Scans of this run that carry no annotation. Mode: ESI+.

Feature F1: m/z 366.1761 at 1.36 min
M/Z:
55.0551,69.0343,72.0816,81.0341,83.0498,111.0444,118.0867,189.0758,231.0863,348.1648,366.1761
int:
92,46,1000,34,48,122,38,38,127,39,284

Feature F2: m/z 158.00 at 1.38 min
M/Z:
78.9977,97.0081,106.9924,125.0027,139.0183,158.0030
int:
147,508,302,1000,53,31

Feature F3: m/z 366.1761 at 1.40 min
M/Z:
55.0551,69.0342,72.0815,83.0499,111.0445,118.0866,189.0758,231.0863,348.1640,366.1761
int:
112,46,1000,51,135,42,36,144,38,277

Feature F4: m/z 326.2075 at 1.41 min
M/Z:
70.0659,86.0971,98.0606,116.0709,183.1493,211.1443,213.1234,290.1506,326.2075
int:
1000,163,47,118,161,353,625,33,389

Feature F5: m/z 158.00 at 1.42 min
M/Z:
78.9977,97.0081,106.9923,125.0027,139.0181
int:
166,507,276,1000,53

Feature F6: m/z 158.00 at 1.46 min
M/Z:
78.9977,97.0081,106.9924,125.0027,139.0181
int:
147,465,266,1000,53

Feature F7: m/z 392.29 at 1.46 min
M/Z:
57.0708,71.0863,72.0897,121.0288,149.0234,150.0267,167.0339,168.0372,231.1426,280.1633,308.1682,356.1892,374.2007
int:
124,202,42,42,1000,523,183,94,73,40,130,148,58

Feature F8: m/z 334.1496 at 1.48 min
M/Z:
55.0551,69.0343,72.0816,83.0499,100.0762,111.0445,128.0708,129.0548,189.0758,207.0865,316.1391
int:
99,58,294,59,1000,208,237,51,123,88,176

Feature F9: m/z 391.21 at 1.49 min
M/Z:
57.0707,71.0863,86.0971,98.0970,116.0709,121.0287,149.0235,167.0340,229.1545,230.1387,307.1653,355.1865,373.1973,391.2072
int:
89,151,60,44,73,40,1000,159,57,204,223,319,183,388

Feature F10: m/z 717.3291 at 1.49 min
M/Z:
55.0551,65.9437,69.0343,72.0816,83.0498,111.0445,118.0866,189.0753,231.0861,366.1761
int:
122,39,45,1000,39,119,48,44,97,938

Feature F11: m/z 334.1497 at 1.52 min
M/Z:
55.0551,69.0343,72.0815,83.0497,100.0762,111.0445,128.0708,129.0548,189.0757,207.0866,274.1288,316.1389
int:
80,58,296,64,1000,193,246,47,128,90,33,176

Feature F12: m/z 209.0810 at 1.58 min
M/Z:
83.0498,97.0290,125.0235,149.0234,153.0183,209.0809
int:
211,327,52,117,1000,376

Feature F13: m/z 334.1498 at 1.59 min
M/Z:
55.0551,69.0343,72.0816,83.0499,100.0762,111.0445,128.0709,129.0547,189.0758,207.0864,274.1279,316.1391
int:
99,76,291,67,1000,144,282,42,103,119,31,165

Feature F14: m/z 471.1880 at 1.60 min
M/Z:
68.9979,70.0659,110.0717,111.0441,162.1024,220.1079,235.1190,272.1389,319.1770,345.1560,413.1458,427.1612,443.1930,471.1875
int:
90,45,80,9,16,89,106,18,53,224,80,16,10,1000

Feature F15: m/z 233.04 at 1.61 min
M/Z:
55.0551,65.8841,72.0816,74.0607,86.0969,111.0443,118.0868,233.0422
int:
106,40,745,25,25,28,70,1000

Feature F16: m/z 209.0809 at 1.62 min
M/Z:
83.0498,97.0289,125.0235,149.0233,153.0183,209.0808
int:
210,311,53,39,1000,346

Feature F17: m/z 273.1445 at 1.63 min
M/Z:
55.0551,82.0658,128.0708,273.1441
int:
48,330,1000,335

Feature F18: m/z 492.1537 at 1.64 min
M/Z:
55.0187,69.0341,83.0498,97.0289,125.0238,146.0272,153.0183,188.0376,209.0808,248.0590,266.0695,474.1429,492.1535
int:
33,52,220,297,53,72,1000,55,972,89,155,323,825

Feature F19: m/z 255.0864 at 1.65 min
M/Z:
67.0186,68.9979,85.0290,137.0236,137.0598,149.0234,151.0027,165.0546,167.0339,171.0288,193.0496,211.0601,237.0748,255.0862
int:
36,40,36,34,114,70,69,88,161,64,817,364,37,1000

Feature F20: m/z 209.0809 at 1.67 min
M/Z:
83.0498,91.0546,97.0289,117.0701,121.0650,123.0442,125.0234,135.0805,145.0648,149.0233,153.0182,163.0753,203.9383,209.0807
int:
210,47,307,124,72,49,52,124,219,57,1000,97,56,392

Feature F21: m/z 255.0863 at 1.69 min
M/Z:
68.9978,109.0288,109.0650,137.0234,137.0597,149.0235,151.0026,151.0389,165.0547,167.0340,171.0288,193.0496,211.0602,255.0862
int:
36,33,33,41,137,83,68,35,94,146,59,847,358,1000

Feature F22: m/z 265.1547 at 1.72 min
M/Z:
55.0551,72.0815,120.0810,166.0862,265.1548
int:
74,1000,121,153,76

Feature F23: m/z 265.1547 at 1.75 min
M/Z:
55.0551,72.0815,120.0810,166.0863,265.1550
int:
78,1000,124,152,91

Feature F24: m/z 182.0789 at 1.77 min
M/Z:
70.0659,80.9457,98.9561,111.0265,112.9667,116.9664,130.9824,136.0759,136.0953,139.9821,156.9977,158.9769,164.0901,182.0792
int:
49,105,79,55,40,482,297,91,138,594,133,292,91,1000

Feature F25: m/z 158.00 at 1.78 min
M/Z:
78.9977,97.0081,106.9923,112.1123,125.0027,139.0181
int:
137,492,293,37,1000,48

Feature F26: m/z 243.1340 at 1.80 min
M/Z:
56.0502,69.0706,70.0657,84.0450,86.0970,116.0707,129.0660,132.1020,169.1335,197.1284,225.1230,243.1340
int:
33,102,33,837,925,53,216,399,38,1000,58,181

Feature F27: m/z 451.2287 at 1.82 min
M/Z:
55.0551,72.0815,100.0762,128.0708,433.2185,451.2288
int:
129,1000,130,37,55,689

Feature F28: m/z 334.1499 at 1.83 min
M/Z:
55.0551,69.0342,72.0815,81.0342,83.0498,100.0762,111.0444,128.0707,129.0546,189.0757,207.0863,274.1282,316.1390
int:
76,58,294,34,55,1000,152,254,46,92,97,38,122

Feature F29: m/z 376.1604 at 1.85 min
M/Z:
55.0551,72.0815,81.0343,83.0499,100.0762,111.0445,128.0708,153.0547,231.0866,249.0968,316.1391,334.1494,358.1495,376.1606
int:
90,271,70,85,1000,247,303,91,86,39,72,46,113,36

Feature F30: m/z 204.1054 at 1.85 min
M/Z:
60.0453,61.0115,78.0379,85.0655,86.0607,103.0217,117.0372,120.0481,145.0683
int:
92,86,195,231,636,274,192,1000,34

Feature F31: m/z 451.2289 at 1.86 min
M/Z:
55.0551,72.0816,86.0970,100.0762,111.0443,128.0707,259.0144,433.2181,451.2290
int:
117,1000,43,154,34,34,40,53,651

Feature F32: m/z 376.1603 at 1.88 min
M/Z:
55.0551,69.0342,72.0816,81.0342,83.0498,100.0762,111.0445,128.0708,153.0547,231.0865,316.1394,334.1500,358.1494,376.1606
int:
79,35,250,72,74,1000,223,296,59,93,54,33,76,35

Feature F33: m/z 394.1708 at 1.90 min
M/Z:
55.0551,72.0815,81.0342,83.0498,100.0762,111.0444,128.0708,153.0546,231.0863,249.0966,316.1386,334.1490,358.1494,376.1602
int:
90,272,70,106,1000,252,324,99,110,73,64,47,211,90

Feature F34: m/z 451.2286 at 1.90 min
M/Z:
55.0551,72.0816,100.0762,451.2290
int:
116,1000,138,641

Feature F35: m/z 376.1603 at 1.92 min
M/Z:
55.0551,72.0815,81.0343,83.0498,100.0762,111.0445,128.0708,153.0547,189.0755,231.0862,249.0966,316.1389,334.1502,358.1494
int:
88,244,76,85,1000,233,327,79,43,87,50,87,50,129

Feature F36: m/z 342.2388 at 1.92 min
M/Z:
69.0708,70.0659,86.0971,116.0710,199.1806,227.1755
int:
77,217,1000,713,414,435

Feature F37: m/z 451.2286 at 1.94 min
M/Z:
55.0551,72.0816,100.0762,111.0447,118.0868,128.0708,451.2291
int:
129,1000,187,30,32,42,626

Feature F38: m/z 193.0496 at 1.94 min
M/Z:
68.9979,91.0548,119.0495,137.0599,147.0441,165.0548,193.0497
int:
30,52,134,77,49,1000,285

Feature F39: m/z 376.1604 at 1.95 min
M/Z:
55.0550,72.0815,81.0341,83.0499,100.0762,111.0445,128.0707,153.0547,231.0862,249.0969,316.1387,334.1498,358.1498,376.1626
int:
83,274,78,75,1000,267,306,101,102,53,100,37,122,36

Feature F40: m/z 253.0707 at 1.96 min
M/Z:
107.0495,123.0078,135.0441,151.0026,153.0183,163.0390,165.0183,169.0132,173.0444,181.0494,191.0338,209.0445,235.0600,253.0706
int:
133,88,95,312,177,126,366,141,162,178,203,654,132,1000

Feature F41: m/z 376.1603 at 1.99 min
M/Z:
55.0551,69.0342,72.0815,81.0342,83.0498,100.0762,111.0445,128.0708,153.0546,231.0863,249.0963,316.1390,358.1494,376.1618
int:
103,32,294,71,93,1000,256,268,101,72,33,54,108,34

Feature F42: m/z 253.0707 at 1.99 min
M/Z:
107.0495,123.0078,135.0444,151.0027,153.0182,163.0390,165.0183,169.0134,173.0446,181.0495,191.0338,209.0445,235.0600,253.0706
int:
131,99,94,326,175,106,373,106,212,154,193,695,179,1000

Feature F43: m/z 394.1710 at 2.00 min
M/Z:
55.0551,69.0342,72.0815,81.0341,83.0498,100.0762,111.0444,128.0708,153.0546,231.0863,249.0966,316.1394,358.1497,376.1599
int:
126,90,301,63,107,1000,379,333,113,165,54,77,380,97

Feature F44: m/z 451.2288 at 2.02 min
M/Z:
55.0551,72.0816,100.0762,111.0445,433.2184,451.2289
int:
141,1000,96,36,51,672

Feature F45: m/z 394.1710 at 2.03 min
M/Z:
55.0552,69.0343,72.0816,83.0498,100.0762,111.0445,128.0709,153.0545,189.0751,231.0864,249.0973,316.1397,358.1497,376.1607
int:
114,94,307,98,1000,505,318,138,73,174,75,62,414,89

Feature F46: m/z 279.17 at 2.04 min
M/Z:
69.0707,86.0971,120.0811,149.0235,166.0865,279.1709
int:
91,1000,107,157,81,93

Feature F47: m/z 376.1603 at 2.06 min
M/Z:
55.0551,69.0343,72.0815,81.0341,83.0498,100.0761,111.0444,128.0708,153.0546,231.0863,249.0969,316.1386,358.1495
int:
112,37,288,72,94,1000,305,258,123,86,36,63,122

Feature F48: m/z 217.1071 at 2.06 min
M/Z:
55.0551,83.0498,89.0239,89.0603,101.0602,111.0444,113.0600,127.0755,129.0548,155.0703,173.0809,199.0964,217.1071
int:
85,369,33,155,163,680,55,52,178,832,1000,124,933

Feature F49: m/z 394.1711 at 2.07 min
M/Z:
55.0551,69.0343,72.0815,81.0342,83.0497,100.0762,111.0444,128.0707,153.0547,189.0755,231.0861,316.1390,358.1498,376.1608
int:
118,99,283,112,139,1000,489,302,192,94,239,88,358,90

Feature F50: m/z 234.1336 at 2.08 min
M/Z:
55.0551,83.0498,89.0603,101.0602,111.0444,129.0548,155.0703,173.0809,199.0965,217.1071
int:
39,85,39,45,202,42,208,330,53,1000

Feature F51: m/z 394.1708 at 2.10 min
M/Z:
55.0551,69.0342,72.0815,81.0343,83.0498,100.0762,111.0445,128.0708,153.0547,189.0761,231.0863,316.1393,358.1498,376.1601
int:
114,100,253,49,142,1000,619,284,165,50,175,50,456,78

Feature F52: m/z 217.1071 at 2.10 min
M/Z:
55.0551,83.0498,85.0653,89.0604,101.0602,111.0444,113.0600,127.0756,129.0548,155.0703,173.0809,199.0964,217.1071
int:
193,349,33,160,150,717,45,68,177,815,1000,126,989

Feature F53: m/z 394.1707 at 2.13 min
M/Z:
55.0551,69.0344,72.0815,83.0498,100.0762,111.0444,128.0708,153.0549,189.0755,231.0856,249.0976,316.1404,358.1496,376.1606
int:
141,99,327,139,1000,605,295,151,84,196,65,78,612,65

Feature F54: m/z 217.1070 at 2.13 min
M/Z:
55.0551,69.0342,83.0498,89.0603,100.0399,101.0602,111.0445,113.0601,127.0756,129.0547,155.0703,173.0809,199.0969,217.1072
int:
189,39,396,164,37,160,714,59,43,193,833,1000,131,977

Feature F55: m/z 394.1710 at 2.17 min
M/Z:
55.0551,69.0343,72.0815,83.0498,93.0341,100.0762,111.0444,128.0707,153.0548,231.0861,249.0970,316.1396,358.1495,376.1595
int:
125,95,328,166,52,1000,611,286,177,176,54,63,560,96

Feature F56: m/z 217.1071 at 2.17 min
M/Z:
55.0551,67.0550,69.0343,83.0498,89.0603,101.0601,111.0444,113.0599,127.0755,129.0548,155.0703,173.0809,199.0967,217.1071
int:
181,32,44,368,170,163,668,51,60,190,834,1000,124,915

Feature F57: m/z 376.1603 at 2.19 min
M/Z:
55.0551,65.9284,69.0343,72.0815,81.0341,83.0498,93.0342,100.0762,111.0444,128.0708,153.0547,231.0864,316.1391,358.1496
int:
112,39,39,307,61,126,47,1000,488,300,201,86,72,315

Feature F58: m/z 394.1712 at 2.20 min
M/Z:
55.0551,69.0343,72.0815,81.0340,83.0499,86.0970,100.0762,111.0444,128.0707,153.0548,231.0863,316.1389,358.1498,376.1616
int:
118,79,338,56,170,78,1000,566,248,167,135,72,491,87

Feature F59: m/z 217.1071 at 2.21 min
M/Z:
55.0551,69.0345,83.0498,85.0653,89.0603,101.0602,111.0444,113.0600,127.0755,129.0548,155.0702,173.0809,199.0964,217.1070
int:
177,33,365,31,167,149,653,54,59,207,864,987,132,1000

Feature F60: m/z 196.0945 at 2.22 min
M/Z:
51.9407,72.9377,85.9461,102.9483,119.9513,126.9718,130.9818,131.9509,143.9744,149.9614,167.9722,171.0131,172.9775,196.0944
int:
61,29,30,52,33,52,78,55,29,95,29,32,112,1000

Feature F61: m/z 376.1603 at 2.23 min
M/Z:
55.0551,69.0342,72.0815,81.0342,83.0498,93.0341,100.0762,111.0444,128.0708,153.0547,231.0862,249.0972,316.1389,358.1494
int:
93,40,258,54,78,36,1000,396,289,144,97,39,53,225

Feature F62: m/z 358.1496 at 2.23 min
M/Z:
55.0550,65.0394,67.0550,72.0815,83.0498,93.0340,100.0762,111.0444,128.0708,146.0811,153.0547,358.1494
int:
55,58,35,92,168,165,428,1000,83,54,332,274

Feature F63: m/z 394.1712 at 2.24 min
M/Z:
55.0551,69.0343,72.0815,83.0498,100.0762,111.0444,128.0708,153.0547,189.0760,231.0864,249.0974,316.1412,358.1498,376.1602
int:
136,105,360,133,1000,573,284,142,70,179,61,68,503,96

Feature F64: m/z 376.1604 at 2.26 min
M/Z:
55.0551,69.0342,72.0815,81.0341,83.0498,93.0340,100.0761,111.0444,128.0707,153.0545,231.0865,316.1389,334.1496,358.1495
int:
107,38,246,68,99,32,1000,400,313,159,100,68,37,235

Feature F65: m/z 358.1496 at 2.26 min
M/Z:
55.0551,65.0393,67.0551,72.0815,83.0498,93.0340,100.0761,111.0444,128.0707,146.0812,153.0546,358.1492
int:
59,76,30,132,193,164,446,1000,84,52,354,293

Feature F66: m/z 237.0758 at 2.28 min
M/Z:
69.0343,81.0342,91.0548,93.0340,119.0495,135.0806,137.0599,147.0442,163.0755,175.0390,191.0703,193.0497,219.0653,237.0759
int:
148,29,67,34,67,75,26,120,78,38,144,419,826,1000

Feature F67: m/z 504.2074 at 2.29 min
M/Z:
55.0551,71.0500,72.0816,83.0499,111.0444,113.0601,129.0546,153.0546,182.1182,210.1126,228.1231,256.1177,486.1970,504.2061
int:
130,152,646,362,969,314,114,216,118,226,1000,502,924,410

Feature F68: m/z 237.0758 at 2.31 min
M/Z:
69.0343,91.0548,93.0340,119.0495,135.0806,147.0442,163.0755,175.0397,191.0702,193.0497,197.0441,219.0653,237.0759
int:
155,56,37,67,80,124,101,30,166,420,31,869,1000

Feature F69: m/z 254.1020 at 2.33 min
M/Z:
69.0343,135.0807,147.0441,191.0699,193.0496,219.0652,237.0756,237.0989
int:
73,33,86,69,115,283,1000,39

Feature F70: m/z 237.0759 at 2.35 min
M/Z:
69.0343,91.0550,111.0444,117.0703,119.0497,135.0807,137.0602,147.0442,153.0550,163.0755,191.0704,193.0499,219.0655,237.0760
int:
188,64,34,30,65,156,30,165,40,135,164,438,872,1000

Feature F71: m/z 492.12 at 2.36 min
M/Z:
69.0343,135.0813,163.0754,219.0651,237.0757,238.0793,239.0810,243.0426,256.0492,265.0548,267.0175,293.0337,311.0432,374.0838
int:
68,77,58,179,161,147,155,49,183,347,99,48,54,1000

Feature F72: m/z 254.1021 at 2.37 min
M/Z:
187.1618,191.0723,193.0501,219.0656,237.0757,254.1016
int:
47,55,192,284,1000,100

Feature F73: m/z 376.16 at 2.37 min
M/Z:
55.0551,57.0707,69.0343,72.0816,81.0342,83.0499,86.0971,100.0762,111.0445,128.0709,153.0546,231.0868,316.1394,358.1501
int:
106,41,64,284,55,95,83,1000,271,303,83,77,52,108

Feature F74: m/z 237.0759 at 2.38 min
M/Z:
69.0343,91.0550,111.0447,119.0493,135.0806,147.0441,163.0754,165.0547,175.0393,191.0704,193.0497,197.0450,219.0653,237.0759
int:
154,48,32,37,138,132,102,29,23,146,360,33,771,1000

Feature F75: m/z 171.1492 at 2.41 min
M/Z:
55.0551,72.0452,83.0862,89.0716,97.1019,100.0249,118.0354,171.1492
int:
100,562,153,580,26,41,22,1000

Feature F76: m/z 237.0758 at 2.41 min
M/Z:
69.0343,91.0549,93.0340,111.0445,117.0704,119.0496,135.0805,147.0441,163.0754,191.0702,193.0496,197.0441,219.0653,237.0758
int:
170,65,31,34,26,47,125,155,128,150,377,26,795,1000

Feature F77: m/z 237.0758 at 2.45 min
M/Z:
69.0343,91.0547,93.0340,111.0445,119.0493,135.0807,137.0598,147.0441,163.0753,175.0387,191.0702,193.0497,219.0653,237.0758
int:
172,61,31,34,55,151,24,158,120,29,153,394,810,1000

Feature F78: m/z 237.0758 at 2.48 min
M/Z:
69.0343,91.0549,107.0862,111.0445,119.0494,135.0806,137.0597,147.0441,163.0753,191.0703,193.0497,197.0449,219.0653,237.0758
int:
177,58,30,34,55,146,37,158,116,159,428,37,862,1000

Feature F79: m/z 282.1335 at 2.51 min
M/Z:
69.0344,135.0805,147.0441,191.0702,193.0497,219.0654,237.0759,268.0005
int:
38,42,36,36,83,164,1000,31

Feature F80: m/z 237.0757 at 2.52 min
M/Z:
69.0343,91.0548,111.0444,119.0493,135.0806,147.0442,153.0548,163.0755,175.0390,191.0703,193.0497,197.0443,219.0653,237.0759
int:
173,52,28,45,118,146,37,121,30,161,444,29,829,1000

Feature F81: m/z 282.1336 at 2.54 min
M/Z:
69.0343,135.0807,147.0441,163.0757,191.0705,193.0497,219.0655,237.0758,268.0007
int:
38,45,45,44,41,74,173,1000,37

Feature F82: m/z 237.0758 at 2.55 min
M/Z:
69.0342,91.0548,107.0857,111.0443,119.0496,135.0806,147.0441,153.0544,163.0752,191.0703,193.0496,197.0444,219.0652,237.0758
int:
181,61,33,39,54,134,162,60,106,166,401,36,792,1000

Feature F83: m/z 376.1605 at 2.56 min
M/Z:
55.0551,69.0343,72.0816,81.0342,83.0498,100.0762,111.0445,128.0708,153.0548,231.0865,249.0970,316.1397,334.1490,358.1498
int:
85,38,294,67,96,1000,267,287,91,81,45,69,36,121

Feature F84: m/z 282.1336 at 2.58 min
M/Z:
135.0804,147.0442,191.0705,193.0497,219.0655,237.0757,267.9987
int:
48,39,37,96,137,1000,52

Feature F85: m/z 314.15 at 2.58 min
M/Z:
72.0814,99.0922,118.0654,127.0867,143.0727,144.0806,146.0600,170.0601,188.0706,314.1497
int:
41,57,298,276,30,146,500,42,1000,570

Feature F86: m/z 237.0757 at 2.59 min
M/Z:
57.0343,69.0343,91.0548,111.0444,119.0494,135.0805,147.0441,153.0546,163.0754,191.0702,193.0495,197.0443,219.0652,237.0757
int:
59,345,63,49,46,139,140,648,109,167,371,35,766,1000

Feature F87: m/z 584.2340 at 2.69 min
M/Z:
72.0816,83.0499,111.0443,117.0701,137.0235,145.0650,163.0758,201.0549,209.0808,219.0652,318.1339,548.2101,566.2229,584.2341
int:
219,208,154,86,150,185,116,109,123,1000,164,98,357,434

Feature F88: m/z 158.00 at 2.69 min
M/Z:
78.9977,97.0082,106.9924,125.0028,139.0183
int:
138,477,274,1000,56

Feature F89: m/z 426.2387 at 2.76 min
M/Z:
74.0243,103.0545,105.0703,106.0655,130.0863,131.0492,148.0756,174.1276,190.0862,220.1330,262.1436,305.1498,321.1807,426.2383
int:
173,101,897,664,199,539,143,71,203,329,98,78,174,1000

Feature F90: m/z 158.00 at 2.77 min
M/Z:
78.9977,97.0081,106.9924,125.0027,139.0183
int:
164,490,276,1000,57

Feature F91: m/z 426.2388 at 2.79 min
M/Z:
74.0245,103.0547,105.0704,106.0656,130.0865,131.0494,148.0757,190.0866,220.1335,236.1071,262.1434,305.1502,321.1814,426.2389
int:
115,98,696,538,155,434,118,182,290,55,97,63,163,1000

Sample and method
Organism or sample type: Curvularia lunata
Mass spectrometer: Q Exactive Plus
Preparation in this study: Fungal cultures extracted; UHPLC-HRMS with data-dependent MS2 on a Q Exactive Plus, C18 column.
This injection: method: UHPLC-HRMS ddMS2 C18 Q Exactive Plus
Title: environmental fungi dataset 01
MassIVE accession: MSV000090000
